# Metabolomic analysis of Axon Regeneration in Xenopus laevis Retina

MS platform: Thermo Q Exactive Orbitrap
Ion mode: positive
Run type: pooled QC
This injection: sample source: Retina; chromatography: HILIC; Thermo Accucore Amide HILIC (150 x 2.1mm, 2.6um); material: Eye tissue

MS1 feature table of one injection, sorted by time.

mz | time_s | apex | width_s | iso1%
386.2379 | 116 | 1.8e5 | 8 | -
512.0879 | 116 | 1.8e5 | 5 | -
258.3062 | 116 | 1.8e5 | 8 | -
639.4066 | 116 | 1.7e5 | 5 | -
445.3125 | 116 | 1.7e5 | 4 | -
298.1854 | 116 | 1.6e5 | 4 | -
560.3265 | 116 | 1.6e5 | 4 | -
528.4099 | 116 | 1.4e5 | 5 | -
84.0813 | 116 | 1.4e5 | 7 | -
266.1958 | 116 | 1.3e5 | 6 | -
296.2427 | 117 | 1.2e6 | 15 | -
195.1225 | 117 | 1.2e6 | 7 | -
102.1281 | 117 | 1.1e6 | 8 | -
206.0825 | 117 | 8.7e5 | 3 | -
281.0999 | 117 | 8.0e5 | 7 | -
215.1251 | 117 | 7.4e5 | 4 | -
440.4092 | 117 | 7.3e5 | 7 | -
114.1279 | 117 | 7.2e5 | 7 | -
389.2568 | 117 | 6.4e5 | 7 | -
81.9884 | 117 | 6.0e5 | 9 | -
284.3413 | 117 | 5.9e5 | 7 | -
173.1072 | 117 | 5.5e5 | 7 | -
179.0635 | 117 | 4.9e5 | 7 | -
139.0501 | 117 | 4.7e5 | 7 | -
173.0783 | 117 | 4.4e5 | 6 | -
208.1177 | 117 | 3.9e5 | 15 | -
118.1228 | 117 | 3.8e5 | 7 | -
158.1538 | 117 | 3.7e5 | 7 | -
328.1385 | 117 | 3.7e5 | 8 | -
302.0779 | 117 | 3.2e5 | 5 | -
394.2888 | 117 | 3.0e5 | 12 | -
603.2397 | 117 | 2.7e5 | 6 | -
338.1664 | 117 | 2.5e5 | 7 | -
148.0966 | 117 | 2.4e5 | 7 | -
417.2083 | 117 | 2.3e5 | 10 | -
252.1883 | 117 | 2.3e5 | 4 | -
416.2271 | 117 | 1.9e5 | 6 | -
206.1021 | 117 | 1.9e5 | 5 | -
462.2971 | 117 | 1.9e5 | 4 | -
648.3789 | 117 | 1.9e5 | 4 | -
196.0037 | 117 | 1.8e5 | 7 | -
314.3239 | 117 | 1.6e5 | 7 | -
206.0771 | 117 | 1.5e5 | 6 | -
358.2582 | 117 | 1.4e5 | 4 | -
392.2130 | 117 | 1.3e5 | 9 | -
410.1860 | 117 | 1.2e5 | 6 | -
254.2836 | 117 | 1.2e5 | 5 | -
222.1697 | 118 | 7.8e5 | 4 | -
136.0504 | 118 | 5.4e5 | 5 | -
149.0821 | 118 | 3.9e5 | 6 | -
124.0870 | 118 | 3.3e5 | 7 | -
122.0965 | 118 | 2.8e5 | 6 | -
100.0396 | 118 | 2.7e5 | 7 | -
136.0617 | 118 | 2.0e5 | 6 | -
143.0814 | 118 | 2.0e5 | 10 | -
220.1178 | 118 | 1.6e5 | 9 | -
98.0434 | 118 | 1.5e5 | 8 | -
337.3135 | 118 | 1.2e5 | 6 | -
166.1436 | 118 | 1.2e5 | 12 | -
106.0865 | 118 | 1.1e5 | 12 | -
182.1385 | 118 | 1.1e5 | 9 | -
94.0530 | 118 | 9.2e4 | 16 | -
323.2978 | 118 | 9.2e4 | 18 | -
313.3207 | 120 | 1.5e6 | 7 | -
597.3391 | 120 | 1.5e6 | 4 | 24
121.0164 | 120 | 1.4e6 | 6 | -
326.3776 | 120 | 1.4e6 | 7 | 31
497.2351 | 120 | 1.4e6 | 7 | -
483.2477 | 120 | 1.4e6 | 7 | 26
453.2089 | 120 | 1.4e6 | 4 | -
527.2738 | 120 | 1.4e6 | 8 | -
146.1175 | 120 | 1.4e6 | 4 | -
393.2854 | 120 | 1.4e6 | 4 | -
587.2739 | 120 | 1.4e6 | 7 | -
239.1486 | 120 | 1.4e6 | 7 | -
564.3582 | 120 | 1.4e6 | 8 | -
330.2269 | 120 | 1.3e6 | 4 | -
271.2740 | 120 | 1.3e6 | 4 | -
478.2924 | 120 | 1.3e6 | 4 | 35
398.2409 | 120 | 1.2e6 | 6 | -
348.3255 | 120 | 1.2e6 | 4 | -
115.1232 | 120 | 1.2e6 | 4 | -
553.3131 | 120 | 1.2e6 | 8 | -
481.2613 | 120 | 1.2e6 | 7 | -
296.2942 | 120 | 1.2e6 | 5 | -
285.3277 | 120 | 1.1e6 | 7 | -
675.3262 | 120 | 1.1e6 | 6 | -
270.2788 | 120 | 1.1e6 | 7 | -
322.1349 | 120 | 1.1e6 | 4 | -
641.3652 | 120 | 1.1e6 | 4 | -
299.3054 | 120 | 1.1e6 | 4 | -
608.3842 | 120 | 1.1e6 | 4 | -
625.3911 | 120 | 1.1e6 | 5 | -
368.4244 | 120 | 1.1e6 | 4 | 25
664.4619 | 120 | 1.1e6 | 4 | 53
130.1590 | 120 | 1.1e6 | 7 | -
338.2602 | 120 | 1.1e6 | 7 | -
698.4233 | 120 | 1.1e6 | 7 | 56
196.2058 | 120 | 1.0e6 | 7 | -
571.3001 | 120 | 1.0e6 | 8 | -
631.3002 | 120 | 1.0e6 | 8 | 33
429.3721 | 120 | 1.0e6 | 4 | 28
400.3053 | 120 | 1.0e6 | 4 | -
285.2896 | 120 | 1.0e6 | 7 | -
439.2215 | 120 | 1.0e6 | 6 | -
366.2916 | 120 | 1.0e6 | 4 | -
88.1126 | 120 | 1.0e6 | 4 | -
511.0848 | 120 | 1.0e6 | 7 | -
541.2614 | 120 | 1.0e6 | 5 | -
581.3652 | 120 | 9.2e5 | 8 | -
405.0528 | 120 | 9.2e5 | 8 | -
579.1606 | 120 | 9.1e5 | 7 | 48
615.3261 | 120 | 9.0e5 | 5 | -
121.9745 | 120 | 9.0e5 | 7 | -
394.3522 | 120 | 8.8e5 | 7 | -
111.0919 | 120 | 8.7e5 | 4 | -
685.3912 | 120 | 8.7e5 | 5 | -
405.2605 | 120 | 8.6e5 | 7 | -
546.3992 | 120 | 8.5e5 | 7 | -
271.1513 | 120 | 8.4e5 | 7 | -
270.3151 | 120 | 8.4e5 | 5 | -
708.4882 | 120 | 8.3e5 | 4 | 51
525.2875 | 120 | 8.3e5 | 7 | -
543.2478 | 120 | 8.3e5 | 8 | -
634.4517 | 120 | 7.9e5 | 4 | -
524.3152 | 120 | 7.9e5 | 4 | -
146.9802 | 120 | 7.6e5 | 7 | -
569.3136 | 120 | 7.6e5 | 5 | -
742.4495 | 120 | 7.6e5 | 4 | 44
399.3075 | 120 | 7.4e5 | 4 | -
391.1928 | 120 | 7.3e5 | 6 | -
452.3211 | 120 | 7.3e5 | 7 | -
482.4043 | 120 | 7.2e5 | 7 | -
479.0949 | 120 | 7.1e5 | 9 | -
487.3598 | 120 | 7.1e5 | 6 | -
434.2661 | 120 | 7.0e5 | 7 | -
507.3285 | 120 | 7.0e5 | 8 | 49
289.1407 | 120 | 6.9e5 | 8 | -
509.2869 | 120 | 6.8e5 | 6 | -
303.1410 | 120 | 6.6e5 | 6 | -
100.0873 | 120 | 6.5e5 | 14 | -
329.1930 | 120 | 6.5e5 | 9 | -
258.2788 | 120 | 6.4e5 | 4 | -
424.3625 | 120 | 6.4e5 | 8 | -
585.2876 | 120 | 6.4e5 | 6 | -
678.4774 | 120 | 6.3e5 | 7 | -
425.2865 | 120 | 6.3e5 | 8 | -
462.2413 | 120 | 6.3e5 | 7 | -
443.3336 | 120 | 6.2e5 | 8 | -
242.2839 | 120 | 6.2e5 | 7 | -
512.4150 | 120 | 6.1e5 | 6 | -
438.3782 | 120 | 6.1e5 | 4 | -
291.2159 | 120 | 6.1e5 | 8 | -
195.1490 | 120 | 6.0e5 | 7 | -
457.2764 | 120 | 6.0e5 | 6 | -
786.4752 | 120 | 6.0e5 | 8 | -
71.0821 | 120 | 5.8e5 | 7 | -
415.3024 | 120 | 5.7e5 | 9 | -
590.4247 | 120 | 5.7e5 | 4 | -
174.1851 | 120 | 5.6e5 | 7 | -
502.3728 | 120 | 5.6e5 | 7 | -
272.2943 | 120 | 5.5e5 | 7 | -
529.2708 | 120 | 5.5e5 | 8 | -
330.3149 | 120 | 5.5e5 | 9 | -
347.1670 | 120 | 5.5e5 | 4 | -
233.0782 | 120 | 5.5e5 | 8 | -
526.4307 | 120 | 5.4e5 | 7 | -
752.5146 | 120 | 5.4e5 | 7 | -
465.2605 | 120 | 5.3e5 | 7 | -
242.2474 | 120 | 5.3e5 | 6 | -
141.1021 | 120 | 5.3e5 | 8 | -
551.3541 | 120 | 5.2e5 | 5 | -
570.4565 | 120 | 5.2e5 | 7 | -
312.3620 | 120 | 5.2e5 | 8 | -
449.3481 | 120 | 5.2e5 | 7 | -
429.3180 | 120 | 5.2e5 | 4 | -
531.3864 | 120 | 5.1e5 | 5 | -
146.0187 | 120 | 5.1e5 | 8 | -
473.3440 | 120 | 5.1e5 | 6 | -
403.0816 | 120 | 5.0e5 | 7 | -
148.9933 | 120 | 4.9e5 | 4 | -
459.3286 | 120 | 4.9e5 | 5 | -
374.3411 | 120 | 4.9e5 | 7 | -
309.2264 | 120 | 4.9e5 | 5 | -
659.3526 | 120 | 4.8e5 | 9 | -
336.2738 | 120 | 4.8e5 | 8 | -
763.3785 | 120 | 4.8e5 | 9 | -
334.2866 | 120 | 4.8e5 | 8 | -
354.2842 | 120 | 4.7e5 | 4 | -
389.2502 | 120 | 4.6e5 | 10 | -
366.2845 | 120 | 4.6e5 | 6 | -
341.2656 | 120 | 4.6e5 | 8 | -
259.1149 | 120 | 4.6e5 | 10 | -
347.1302 | 120 | 4.5e5 | 9 | -
613.3396 | 120 | 4.5e5 | 5 | -
536.3642 | 120 | 4.5e5 | 7 | -
453.1667 | 120 | 4.4e5 | 9 | -
132.0032 | 120 | 4.4e5 | 9 | -
703.3784 | 120 | 4.4e5 | 8 | -
259.1512 | 120 | 4.4e5 | 7 | -
600.4668 | 120 | 4.3e5 | 12 | -
278.0806 | 120 | 4.3e5 | 9 | -
430.2429 | 120 | 4.3e5 | 7 | -
327.2500 | 120 | 4.3e5 | 8 | -
366.3208 | 120 | 4.2e5 | 7 | -
368.2887 | 120 | 4.1e5 | 10 | -
410.3469 | 120 | 4.1e5 | 9 | -
445.3345 | 120 | 4.1e5 | 8 | -
411.1614 | 120 | 4.1e5 | 8 | -
722.5034 | 120 | 4.0e5 | 6 | -
421.0474 | 120 | 4.0e5 | 7 | -
458.1441 | 120 | 3.9e5 | 8 | -
499.2213 | 120 | 3.9e5 | 6 | -
181.0621 | 120 | 3.8e5 | 8 | -
376.3568 | 120 | 3.7e5 | 6 | -
669.4171 | 120 | 3.7e5 | 9 | -
295.0783 | 120 | 3.7e5 | 10 | -
454.3731 | 120 | 3.7e5 | 8 | -
556.4409 | 120 | 3.7e5 | 8 | -
155.1541 | 120 | 3.6e5 | 9 | -
299.1208 | 120 | 3.6e5 | 8 | -
355.1239 | 120 | 3.6e5 | 7 | -
87.6986 | 120 | 3.6e5 | 4 | -
440.3574 | 120 | 3.6e5 | 8 | -
527.0796 | 120 | 3.5e5 | 9 | -
207.0750 | 120 | 3.4e5 | 8 | -
403.1927 | 120 | 3.4e5 | 7 | -
302.2838 | 120 | 3.4e5 | 9 | -
595.3806 | 120 | 3.4e5 | 6 | -
796.5401 | 120 | 3.3e5 | 8 | -
614.4827 | 120 | 3.3e5 | 10 | -
116.1072 | 120 | 3.3e5 | 9 | -
460.2757 | 120 | 3.3e5 | 10 | -
230.2476 | 120 | 3.2e5 | 8 | -
597.1306 | 120 | 3.2e5 | 9 | -
498.3992 | 120 | 3.2e5 | 9 | -
484.3834 | 120 | 3.2e5 | 12 | -
401.2868 | 120 | 3.2e5 | 5 | -
200.2007 | 120 | 3.1e5 | 7 | -
571.1209 | 120 | 3.1e5 | 8 | -
658.5090 | 120 | 3.1e5 | 6 | -
428.3365 | 120 | 3.1e5 | 7 | -
474.2909 | 120 | 3.1e5 | 9 | -
155.1177 | 120 | 3.0e5 | 8 | -
252.1437 | 120 | 2.9e5 | 9 | -
789.2922 | 120 | 2.9e5 | 4 | -
472.3623 | 120 | 2.9e5 | 9 | -
317.0488 | 120 | 2.9e5 | 6 | -
172.1693 | 120 | 2.9e5 | 6 | -
551.2524 | 120 | 2.8e5 | 6 | -
132.1018 | 120 | 2.8e5 | 6 | -
830.5008 | 120 | 2.7e5 | 8 | -
420.3311 | 120 | 2.7e5 | 8 | -
705.1341 | 120 | 2.6e5 | 9 | -
692.4050 | 120 | 2.6e5 | 7 | -
444.3078 | 120 | 2.5e5 | 8 | -
254.1957 | 120 | 2.4e5 | 10 | -
393.3811 | 125 | 1.1e5 | 13 | -
541.2609 | 126 | 1.7e5 | 6 | -
297.2461 | 126 | 1.5e5 | 12 | -
91.8627 | 126 | 8.5e4 | 9 | -
314.3241 | 126 | 8.3e4 | 6 | -
340.1457 | 126 | 7.4e4 | 14 | -
349.1827 | 127 | 1.4e6 | 4 | -
240.1801 | 127 | 1.3e6 | 4 | -
301.0747 | 127 | 1.3e6 | 4 | -
566.3446 | 127 | 1.3e6 | 4 | 32
522.3185 | 127 | 1.3e6 | 4 | -
460.2684 | 127 | 1.2e6 | 10 | 26
228.2682 | 127 | 1.1e6 | 4 | -
233.2009 | 127 | 1.1e6 | 4 | -
127.1230 | 127 | 1.1e6 | 4 | -
278.0667 | 127 | 1.1e6 | 4 | -
320.2887 | 127 | 1.0e6 | 4 | 20
182.1901 | 127 | 9.9e5 | 4 | -
393.2087 | 127 | 9.7e5 | 4 | -
654.3968 | 127 | 8.9e5 | 5 | -
146.1174 | 127 | 8.5e5 | 5 | -
141.1385 | 127 | 8.4e5 | 4 | -
79.9903 | 127 | 8.0e5 | 5 | -
220.0900 | 127 | 7.9e5 | 4 | -
371.0917 | 127 | 7.6e5 | 4 | -
602.2364 | 127 | 7.5e5 | 5 | 44
215.1251 | 127 | 7.5e5 | 4 | -
239.1485 | 127 | 7.4e5 | 5 | -
130.1590 | 127 | 7.3e5 | 4 | -
409.1826 | 127 | 7.1e5 | 4 | -
196.2057 | 127 | 7.1e5 | 4 | -
493.3127 | 127 | 6.8e5 | 4 | 29
322.2947 | 127 | 6.7e5 | 5 | -
296.2943 | 127 | 6.6e5 | 4 | -
336.3102 | 127 | 6.6e5 | 7 | -
139.1228 | 127 | 6.5e5 | 5 | -
256.2630 | 127 | 6.5e5 | 4 | -
511.0849 | 127 | 6.2e5 | 5 | 39
365.1566 | 127 | 6.2e5 | 4 | -
321.1303 | 127 | 6.2e5 | 4 | -
608.3839 | 127 | 6.1e5 | 5 | 21
173.0782 | 127 | 6.1e5 | 4 | -
453.2089 | 127 | 6.0e5 | 5 | -
284.3392 | 127 | 6.0e5 | 8 | -
350.3258 | 127 | 5.9e5 | 14 | -
313.1979 | 127 | 5.9e5 | 4 | -
277.1044 | 127 | 5.9e5 | 5 | -
437.2351 | 127 | 5.9e5 | 4 | -
452.3209 | 127 | 5.9e5 | 4 | -
579.1603 | 127 | 5.8e5 | 4 | -
144.9820 | 127 | 5.7e5 | 4 | -
597.3390 | 127 | 5.7e5 | 4 | -
319.2951 | 127 | 5.6e5 | 4 | -
320.2942 | 127 | 5.6e5 | 4 | -
366.2916 | 127 | 5.3e5 | 5 | -
295.0878 | 127 | 5.3e5 | 4 | -
348.3253 | 127 | 5.2e5 | 5 | -
546.3990 | 127 | 5.0e5 | 4 | -
350.1661 | 127 | 4.9e5 | 4 | -
139.0501 | 127 | 4.8e5 | 6 | -
405.0526 | 127 | 4.8e5 | 5 | -
334.3372 | 127 | 4.7e5 | 4 | -
389.2568 | 127 | 4.4e5 | 4 | -
312.2892 | 127 | 4.4e5 | 4 | -
652.4103 | 127 | 4.4e5 | 6 | -
483.2477 | 127 | 4.2e5 | 5 | -
434.2658 | 127 | 4.0e5 | 5 | -
439.2210 | 127 | 3.9e5 | 8 | -
533.3869 | 127 | 3.9e5 | 5 | -
438.3780 | 127 | 3.8e5 | 5 | -
155.1541 | 127 | 3.8e5 | 5 | -
482.4042 | 127 | 3.7e5 | 5 | -
537.3391 | 127 | 3.7e5 | 4 | -
581.3646 | 127 | 3.7e5 | 7 | -
167.1541 | 127 | 3.6e5 | 5 | -
303.1409 | 127 | 3.6e5 | 8 | -
372.2588 | 127 | 3.5e5 | 6 | -
641.3652 | 127 | 3.5e5 | 5 | -
146.9802 | 127 | 3.5e5 | 7 | -
587.2737 | 127 | 3.5e5 | 6 | -
141.1020 | 127 | 3.4e5 | 6 | -
272.2942 | 127 | 3.4e5 | 5 | -
509.2866 | 127 | 3.4e5 | 5 | -
224.1853 | 127 | 3.4e5 | 8 | -
269.2146 | 127 | 3.4e5 | 5 | -
284.2129 | 127 | 3.3e5 | 5 | -
233.0783 | 127 | 3.3e5 | 6 | -
543.2473 | 127 | 3.3e5 | 8 | -
271.1511 | 127 | 3.2e5 | 9 | -
458.1440 | 127 | 3.2e5 | 5 | -
380.3362 | 127 | 3.2e5 | 5 | -
405.2603 | 127 | 3.2e5 | 9 | -
206.1020 | 127 | 3.1e5 | 5 | -
252.1882 | 127 | 3.0e5 | 4 | -
199.0010 | 127 | 3.0e5 | 6 | -
391.1926 | 127 | 2.9e5 | 5 | -
257.1784 | 127 | 2.9e5 | 12 | -
675.3259 | 127 | 2.9e5 | 6 | -
71.0821 | 127 | 2.9e5 | 4 | -
631.2993 | 127 | 2.9e5 | 5 | -
364.3412 | 127 | 2.9e5 | 4 | -
301.2046 | 127 | 2.9e5 | 5 | -
571.2994 | 127 | 2.9e5 | 7 | -
302.2837 | 127 | 2.8e5 | 7 | -
158.1538 | 127 | 2.8e5 | 6 | -
155.1177 | 127 | 2.8e5 | 5 | -
708.5102 | 127 | 2.8e5 | 15 | -
424.3624 | 127 | 2.8e5 | 4 | -
330.3148 | 127 | 2.7e5 | 6 | -
361.1457 | 127 | 2.7e5 | 8 | -
454.3727 | 127 | 2.7e5 | 8 | -
316.3205 | 127 | 2.6e5 | 5 | -
87.7003 | 127 | 2.5e5 | 4 | -
521.3351 | 127 | 2.5e5 | 6 | -
219.0949 | 127 | 2.4e5 | 5 | -
283.1747 | 127 | 2.3e5 | 6 | -
338.1662 | 127 | 2.3e5 | 4 | -
299.1207 | 127 | 2.3e5 | 7 | -
360.2373 | 127 | 2.3e5 | 5 | -
228.2319 | 127 | 2.3e5 | 6 | -
396.3313 | 127 | 2.3e5 | 6 | -
709.4911 | 127 | 2.2e5 | 6 | -
591.9364 | 127 | 2.2e5 | 5 | -
462.2969 | 127 | 2.2e5 | 5 | -
506.3235 | 127 | 2.2e5 | 5 | -
458.3465 | 127 | 2.2e5 | 7 | -
130.0862 | 127 | 2.2e5 | 6 | -
293.1081 | 127 | 2.1e5 | 4 | -
594.2967 | 127 | 2.1e5 | 7 | -
207.1589 | 127 | 2.0e5 | 7 | -
468.3889 | 127 | 1.9e5 | 5 | -
480.3522 | 127 | 1.9e5 | 6 | -
309.2266 | 127 | 1.8e5 | 5 | -
118.0864 | 127 | 1.8e5 | 5 | -
736.4313 | 127 | 1.8e5 | 5 | -
180.0878 | 127 | 1.7e5 | 20 | -
385.2914 | 127 | 1.7e5 | 6 | -
91.0544 | 127 | 1.6e5 | 5 | -
555.1627 | 127 | 1.6e5 | 7 | -
159.1126 | 127 | 1.6e5 | 9 | -
562.4159 | 127 | 1.6e5 | 8 | -
190.1071 | 127 | 1.6e5 | 10 | -
286.3100 | 127 | 1.5e5 | 6 | -
